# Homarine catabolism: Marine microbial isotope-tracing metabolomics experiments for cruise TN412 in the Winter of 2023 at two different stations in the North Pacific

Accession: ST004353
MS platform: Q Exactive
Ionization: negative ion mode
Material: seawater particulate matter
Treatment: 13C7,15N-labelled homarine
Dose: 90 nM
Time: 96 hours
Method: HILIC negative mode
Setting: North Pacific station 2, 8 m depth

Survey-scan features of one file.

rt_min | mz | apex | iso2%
7.11 | 66.008 | 8.6e5 | -
7.11 | 122.966 | 8.5e5 | -
7.11 | 100.984 | 7.9e5 | -
7.11 | 133.051 | 7.2e5 | -
7.11 | 163.062 | 7.0e5 | -
7.11 | 136.051 | 6.6e5 | -
7.11 | 131.035 | 6.5e5 | -
7.11 | 134.035 | 6.5e5 | -
7.11 | 148.051 | 6.4e5 | -
7.11 | 122.035 | 6.0e5 | -
7.11 | 68.013 | 5.4e5 | -
7.11 | 171.067 | 5.3e5 | -
7.38 | 166.054 | 1.8e6 | -
7.58 | 130.086 | 8.2e5 | -
7.61 | 91.029 | 6.8e5 | -
7.70 | 91.029 | 6.9e5 | -
7.80 | 91.029 | 7.6e5 | -
7.83 | 61.987 | 2.5e6 | -
7.89 | 61.987 | 2.4e6 | -
7.98 | 91.029 | 7.4e5 | -
8.10 | 128.034 | 1.0e6 | -
8.12 | 79.956 | 5.8e5 | -
8.13 | 124.990 | 2.2e7 | 4
8.13 | 91.029 | 1.1e6 | -
8.19 | 61.987 | 2.2e6 | -
8.22 | 121.051 | 9.7e5 | -
8.37 | 94.979 | 4.3e6 | -
8.44 | 61.987 | 2.4e6 | -
8.44 | 91.029 | 1.0e6 | -
8.44 | 100.984 | 5.7e5 | -
8.65 | 248.973 | 2.3e7 | -
8.65 | 107.035 | 9.9e6 | -
8.65 | 132.056 | 4.1e6 | -
8.65 | 61.987 | 3.7e6 | -
8.65 | 145.051 | 2.7e6 | -
8.65 | 91.029 | 2.1e6 | -
8.65 | 131.035 | 1.7e6 | -
8.65 | 66.009 | 1.7e6 | -
8.65 | 148.051 | 1.6e6 | -
8.65 | 133.051 | 1.4e6 | -
8.65 | 134.035 | 1.4e6 | -
8.65 | 120.056 | 1.3e6 | 15
8.65 | 122.966 | 1.3e6 | -
8.65 | 157.051 | 1.2e6 | -
8.65 | 136.051 | 1.2e6 | -
8.65 | 171.067 | 1.2e6 | -
8.65 | 163.062 | 1.1e6 | -
8.65 | 122.035 | 1.0e6 | -
8.65 | 159.067 | 1.0e6 | -
8.65 | 100.984 | 1.0e6 | -
8.65 | 81.045 | 9.4e5 | -
8.65 | 147.067 | 9.3e5 | -
8.65 | 162.959 | 9.2e5 | -
8.65 | 105.045 | 8.7e5 | -
8.65 | 65.013 | 8.3e5 | -
8.65 | 90.009 | 8.3e5 | -
8.65 | 175.062 | 8.2e5 | -
8.65 | 150.066 | 7.9e5 | -
8.65 | 188.939 | 7.4e5 | -
8.65 | 123.055 | 7.3e5 | -
8.65 | 68.013 | 6.6e5 | -
8.65 | 173.083 | 6.5e5 | -
8.65 | 200.094 | 6.1e5 | -
8.65 | 186.078 | 6.1e5 | -
8.65 | 146.071 | 5.8e5 | -
8.65 | 108.019 | 5.8e5 | -
8.65 | 228.932 | 5.7e5 | -
8.65 | 124.051 | 5.7e5 | -
8.65 | 160.062 | 5.6e5 | -
8.65 | 162.066 | 5.5e5 | -
8.65 | 177.078 | 5.2e5 | -
8.65 | 202.073 | 5.2e5 | -
8.71 | 91.029 | 7.3e5 | -
8.76 | 75.008 | 7.1e5 | -
8.85 | 61.987 | 2.3e6 | -
8.87 | 76.969 | 5.5e5 | -
9.02 | 91.029 | 8.6e5 | -
9.29 | 91.029 | 1.1e6 | -
9.31 | 182.824 | 2.4e6 | -
9.31 | 184.822 | 1.2e6 | -
9.31 | 264.737 | 7.9e5 | 44
9.31 | 262.739 | 6.8e5 | -
9.31 | 152.995 | 6.2e5 | -
9.32 | 180.826 | 1.2e6 | -
9.34 | 61.995 | 6.3e6 | -
9.34 | 142.916 | 3.3e6 | -
9.34 | 61.017 | 7.0e5 | -
9.36 | 80.916 | 3.9e7 | -
9.36 | 78.918 | 3.3e7 | -
9.36 | 140.918 | 3.1e6 | -
9.36 | 61.001 | 5.2e5 | -
9.39 | 155.001 | 7.5e6 | 5
9.43 | 62.996 | 4.9e6 | -
9.43 | 75.008 | 5.3e5 | -
9.45 | 61.987 | 1.2e6 | -
9.51 | 107.036 | 6.6e5 | -
9.55 | 74.993 | 6.3e5 | -
9.59 | 61.987 | 1.3e6 | -
9.62 | 74.993 | 6.4e5 | -
9.69 | 107.035 | 1.6e6 | -
9.69 | 91.029 | 1.2e6 | -
9.69 | 65.013 | 9.6e5 | -
9.69 | 68.013 | 6.8e5 | -
9.75 | 61.987 | 1.6e6 | -
9.80 | 74.993 | 7.2e5 | -
9.92 | 74.993 | 6.6e5 | -
9.94 | 61.987 | 1.3e6 | -
9.94 | 91.029 | 8.1e5 | -
10.01 | 152.995 | 8.9e5 | -
10.17 | 61.017 | 6.1e5 | -
10.18 | 61.987 | 1.1e6 | -
10.20 | 155.001 | 1.2e7 | 5
10.21 | 132.056 | 9.9e5 | -
10.21 | 91.029 | 8.7e5 | -
10.23 | 244.083 | 7.7e5 | -
10.29 | 212.948 | 6.3e5 | 47
10.30 | 155.910 | 6.2e5 | -
10.32 | 98.966 | 8.5e5 | -
10.38 | 61.987 | 1.4e6 | -
10.40 | 91.029 | 5.6e5 | -
10.46 | 94.924 | 1.7e6 | -
10.46 | 129.892 | 6.3e5 | -
10.56 | 129.892 | 5.6e5 | -
10.59 | 61.987 | 2.2e6 | -
10.61 | 132.056 | 8.0e5 | -
10.73 | 110.925 | 5.4e5 | -
10.80 | 289.070 | 4.7e6 | 34
10.80 | 154.017 | 1.6e6 | -
10.80 | 253.093 | 6.5e5 | -
10.83 | 110.925 | 5.3e5 | -
10.86 | 217.048 | 1.0e6 | 33
10.87 | 92.927 | 2.4e6 | -
10.95 | 245.043 | 1.1e7 | 2
10.95 | 135.029 | 2.3e6 | -
11.09 | 61.987 | 5.3e6 | -
11.09 | 70.945 | 1.2e6 | -
11.09 | 72.942 | 1.0e6 | -
11.18 | 96.969 | 4.4e6 | 42
11.18 | 110.925 | 7.8e5 | 73
11.20 | 130.888 | 8.8e6 | 43
11.20 | 128.891 | 7.9e6 | -
11.20 | 134.883 | 6.2e5 | -
11.21 | 215.032 | 2.4e6 | 33
11.21 | 155.910 | 6.3e5 | 81
11.26 | 90.970 | 6.9e5 | -
11.28 | 91.029 | 7.1e5 | -
11.42 | 115.003 | 6.4e5 | -
11.43 | 61.987 | 2.6e6 | -
11.43 | 90.970 | 8.0e5 | -
11.48 | 124.006 | 6.6e6 | 4
11.48 | 91.029 | 9.6e5 | -
11.53 | 90.970 | 7.8e5 | -
11.54 | 128.031 | 5.8e5 | -
11.57 | 76.969 | 5.3e5 | -
11.64 | 61.987 | 2.5e6 | -
11.64 | 171.006 | 2.0e6 | -
11.64 | 318.096 | 1.5e6 | 3
11.64 | 256.096 | 5.4e5 | -
11.69 | 115.003 | 1.4e6 | -
11.69 | 90.970 | 8.7e5 | -
11.69 | 71.013 | 7.7e5 | -
11.70 | 94.979 | 1.0e7 | -
11.70 | 76.969 | 1.4e6 | -
11.72 | 91.029 | 1.5e6 | -
11.72 | 68.013 | 6.8e5 | -
11.72 | 154.947 | 6.3e5 | -
11.72 | 136.051 | 6.2e5 | -
11.72 | 95.979 | 5.7e5 | -
11.72 | 105.045 | 5.6e5 | -
11.72 | 82.029 | 5.3e5 | -
11.73 | 172.957 | 1.5e6 | -
11.78 | 90.970 | 9.3e5 | -
11.85 | 211.037 | 6.2e5 | -
11.87 | 195.051 | 2.4e6 | -
11.87 | 145.061 | 1.1e6 | -
11.98 | 90.970 | 9.2e5 | -
11.98 | 68.013 | 6.8e5 | -
12.04 | 61.987 | 1.8e6 | -
12.13 | 165.019 | 1.5e6 | -
12.15 | 121.028 | 6.1e5 | -
12.25 | 90.970 | 1.0e6 | -
12.27 | 61.987 | 1.9e6 | -
12.41 | 61.987 | 1.8e6 | -
12.41 | 90.970 | 9.9e5 | -
12.42 | 214.048 | 1.7e6 | 2
12.45 | 61.987 | 1.8e6 | -
12.45 | 120.056 | 7.3e5 | -
12.48 | 90.970 | 1.0e6 | -
12.52 | 105.045 | 6.9e5 | -
12.53 | 82.029 | 6.7e5 | -
12.59 | 146.045 | 9.4e6 | -
12.59 | 102.055 | 1.4e6 | -
12.59 | 81.045 | 6.1e5 | -
12.61 | 128.034 | 1.3e6 | -
12.68 | 120.056 | 8.4e5 | -
12.68 | 105.045 | 7.5e5 | -
12.68 | 82.029 | 6.7e5 | -
12.68 | 90.009 | 6.1e5 | -
12.73 | 317.055 | 1.4e7 | 4
12.76 | 61.987 | 2.1e6 | -
12.76 | 122.035 | 7.2e5 | -
12.76 | 121.051 | 7.2e5 | -
12.87 | 132.029 | 1.2e6 | -
12.88 | 120.056 | 7.7e5 | -
12.93 | 90.970 | 1.0e6 | -
12.99 | 61.987 | 1.5e6 | -
13.02 | 90.970 | 1.2e6 | -
13.07 | 81.045 | 5.7e5 | -
13.10 | 61.987 | 1.5e6 | -
13.16 | 81.045 | 6.1e5 | -
13.18 | 105.045 | 8.3e5 | -
13.18 | 134.035 | 6.6e5 | -
13.18 | 415.146 | 6.4e5 | -
13.19 | 120.056 | 8.2e5 | -
13.19 | 131.035 | 7.2e5 | -
13.22 | 90.970 | 1.2e6 | -
13.28 | 117.018 | 9.4e5 | -
13.31 | 90.970 | 1.1e6 | -
13.47 | 61.987 | 1.4e6 | -
13.48 | 90.970 | 1.2e6 | -
13.64 | 61.987 | 1.4e6 | -
13.65 | 90.970 | 1.2e6 | -
13.65 | 120.056 | 9.3e5 | -
13.65 | 122.035 | 7.0e5 | -
13.67 | 82.029 | 7.8e5 | -
13.72 | 81.045 | 7.3e5 | -
13.78 | 105.045 | 9.2e5 | -
13.83 | 81.045 | 7.1e5 | -
13.88 | 105.045 | 8.3e5 | -
13.95 | 133.013 | 9.8e5 | -
13.95 | 179.055 | 5.2e5 | -
13.97 | 133.051 | 5.7e5 | -
13.98 | 90.970 | 1.2e6 | -
13.98 | 80.964 | 5.7e5 | -
14.00 | 61.987 | 1.7e6 | -
14.00 | 105.045 | 8.1e5 | -
14.06 | 90.970 | 1.2e6 | -
14.08 | 107.035 | 3.3e6 | -
14.08 | 65.013 | 2.1e6 | -
14.08 | 136.051 | 9.8e5 | -
14.08 | 131.035 | 9.5e5 | -
14.08 | 66.009 | 9.3e5 | -
14.08 | 121.051 | 9.0e5 | -
14.08 | 81.045 | 8.5e5 | -
14.08 | 90.009 | 7.7e5 | -
14.08 | 163.062 | 7.2e5 | -
14.08 | 123.055 | 6.2e5 | -
14.08 | 157.051 | 6.2e5 | -
14.08 | 76.987 | 6.0e5 | -
14.08 | 150.066 | 5.8e5 | -
14.08 | 159.067 | 5.8e5 | -
14.08 | 110.035 | 5.7e5 | -
14.08 | 93.008 | 5.6e5 | -
14.09 | 132.056 | 2.2e6 | -
14.09 | 61.987 | 1.4e6 | -
14.09 | 105.045 | 1.1e6 | -
14.09 | 120.056 | 1.1e6 | -
14.14 | 90.970 | 1.2e6 | -
14.22 | 122.035 | 8.2e5 | -
14.23 | 91.029 | 2.3e6 | -
14.23 | 68.013 | 1.3e6 | -
14.23 | 145.051 | 1.2e6 | -
14.23 | 148.051 | 1.0e6 | -
14.23 | 120.056 | 9.7e5 | -
14.23 | 82.029 | 9.3e5 | -
14.23 | 134.035 | 7.7e5 | -
14.23 | 107.043 | 6.6e5 | -
14.23 | 171.067 | 5.9e5 | -
14.23 | 124.051 | 5.5e5 | -
14.31 | 90.970 | 1.2e6 | -
14.31 | 105.045 | 8.1e5 | -
14.34 | 61.987 | 1.2e6 | -
14.35 | 90.970 | 1.1e6 | -
14.35 | 122.035 | 7.0e5 | -
14.42 | 90.970 | 1.2e6 | -
14.46 | 61.987 | 1.3e6 | -
14.54 | 122.035 | 7.2e5 | 5
14.54 | 121.051 | 6.8e5 | -
14.72 | 90.970 | 1.3e6 | -
14.79 | 74.993 | 2.1e6 | -
14.79 | 61.987 | 1.2e6 | -
14.79 | 105.045 | 5.8e5 | -
14.83 | 107.035 | 2.6e6 | -
14.83 | 132.056 | 1.5e6 | -
14.83 | 145.051 | 9.3e5 | -
14.83 | 120.056 | 7.9e5 | -
14.83 | 148.051 | 7.5e5 | -
14.83 | 131.035 | 7.1e5 | 27
14.83 | 122.035 | 6.9e5 | -
14.83 | 121.051 | 6.3e5 | -
14.83 | 90.009 | 6.2e5 | -
14.83 | 133.051 | 5.7e5 | -
14.83 | 157.051 | 5.6e5 | -
14.83 | 134.035 | 5.6e5 | -
14.88 | 91.029 | 1.7e6 | -
14.88 | 136.051 | 7.6e5 | -
14.88 | 122.035 | 5.2e5 | -
14.93 | 62.996 | 5.6e6 | -
14.96 | 213.078 | 3.8e6 | -
14.97 | 96.712 | 9.1e5 | -
14.99 | 96.959 | 1.0e9 | 5
14.99 | 194.927 | 1.4e8 | -
14.99 | 196.923 | 1.3e7 | -
14.99 | 97.958 | 9.0e6 | -
14.99 | 314.864 | 7.1e6 | -
14.99 | 79.956 | 4.7e6 | -
14.99 | 196.931 | 2.4e6 | -
14.99 | 195.926 | 2.2e6 | -
14.99 | 292.895 | 1.0e6 | -
14.99 | 61.001 | 7.2e5 | -
15.02 | 216.897 | 2.2e6 | -
15.02 | 216.909 | 2.1e6 | -
15.02 | 96.941 | 1.8e6 | -
15.02 | 176.916 | 1.4e6 | -
15.03 | 316.861 | 1.7e6 | -
15.05 | 96.908 | 2.6e6 | -
15.05 | 330.842 | 1.7e6 | -
15.05 | 61.996 | 1.2e6 | -
15.05 | 97.206 | 9.7e5 | -
15.06 | 96.712 | 9.4e5 | -
15.06 | 412.832 | 6.1e5 | -
15.09 | 97.009 | 2.3e6 | -
15.11 | 96.977 | 1.0e6 | -
15.11 | 61.017 | 9.7e5 | -
15.12 | 214.070 | 1.8e6 | -
15.12 | 152.917 | 7.4e5 | -
15.17 | 137.940 | 5.2e5 | -
15.20 | 61.987 | 1.5e6 | -
15.22 | 176.997 | 1.1e6 | -
15.23 | 212.075 | 3.5e7 | -
15.25 | 76.987 | 8.9e5 | -
15.25 | 122.035 | 7.0e5 | -
15.26 | 107.035 | 3.2e6 | -
15.26 | 91.029 | 1.8e6 | -
15.26 | 132.056 | 1.6e6 | -
15.26 | 65.013 | 1.6e6 | -
15.26 | 68.013 | 1.5e6 | -
15.26 | 145.051 | 1.2e6 | -
15.26 | 136.051 | 1.0e6 | -
15.26 | 120.056 | 9.2e5 | -
15.26 | 105.045 | 8.5e5 | -
15.26 | 148.051 | 8.2e5 | -
15.26 | 131.035 | 8.0e5 | -
15.26 | 90.009 | 7.0e5 | -
15.26 | 121.051 | 6.5e5 | -
15.26 | 163.062 | 6.3e5 | -
15.26 | 171.067 | 6.3e5 | -
15.26 | 123.055 | 6.2e5 | -
15.26 | 159.067 | 5.5e5 | -
15.26 | 133.051 | 5.5e5 | -
15.26 | 157.051 | 5.3e5 | -
15.28 | 82.029 | 9.2e5 | -
15.28 | 66.009 | 7.2e5 | -
15.28 | 134.035 | 7.0e5 | -
15.28 | 81.045 | 6.8e5 | -
15.30 | 136.939 | 2.6e6 | -
15.30 | 118.941 | 8.6e5 | -
15.31 | 61.001 | 5.3e5 | -
15.33 | 61.995 | 7.6e6 | -
15.40 | 61.987 | 1.4e6 | -
15.45 | 68.013 | 8.1e5 | -
15.53 | 88.987 | 6.5e5 | -
15.71 | 91.029 | 9.2e5 | -
15.71 | 132.056 | 8.7e5 | -
15.71 | 145.051 | 5.4e5 | -
15.83 | 61.987 | 1.1e6 | -
15.85 | 65.013 | 1.0e6 | -
15.85 | 91.029 | 1.0e6 | -
15.85 | 68.013 | 7.8e5 | -
15.98 | 61.987 | 9.8e5 | -
16.06 | 61.987 | 1.0e6 | -
16.11 | 94.979 | 1.0e6 | -
16.15 | 91.029 | 8.6e5 | -
16.15 | 65.013 | 8.3e5 | -
16.25 | 107.035 | 1.7e6 | -
16.25 | 91.029 | 1.3e6 | -
16.25 | 132.056 | 9.3e5 | -
16.25 | 68.013 | 7.3e5 | -
16.25 | 145.051 | 5.9e5 | -
16.25 | 148.051 | 5.6e5 | -
16.25 | 120.056 | 5.4e5 | -
16.31 | 132.056 | 7.5e5 | -
16.39 | 61.987 | 1.1e6 | -
16.41 | 68.013 | 7.1e5 | -
16.46 | 90.970 | 1.4e6 | -
16.56 | 105.045 | 5.9e5 | -
16.56 | 122.035 | 5.2e5 | -
16.59 | 61.987 | 8.7e5 | -
16.73 | 107.035 | 2.6e6 | -
16.73 | 91.029 | 1.9e6 | -
16.73 | 65.013 | 1.6e6 | -
16.73 | 132.056 | 1.6e6 | -
16.73 | 68.013 | 1.3e6 | -
16.73 | 145.051 | 9.6e5 | 7
16.73 | 105.045 | 9.0e5 | -
16.73 | 148.051 | 8.9e5 | -
16.73 | 136.051 | 8.8e5 | -
16.73 | 120.056 | 8.8e5 | -
16.73 | 82.029 | 8.3e5 | -
16.73 | 122.035 | 8.0e5 | -
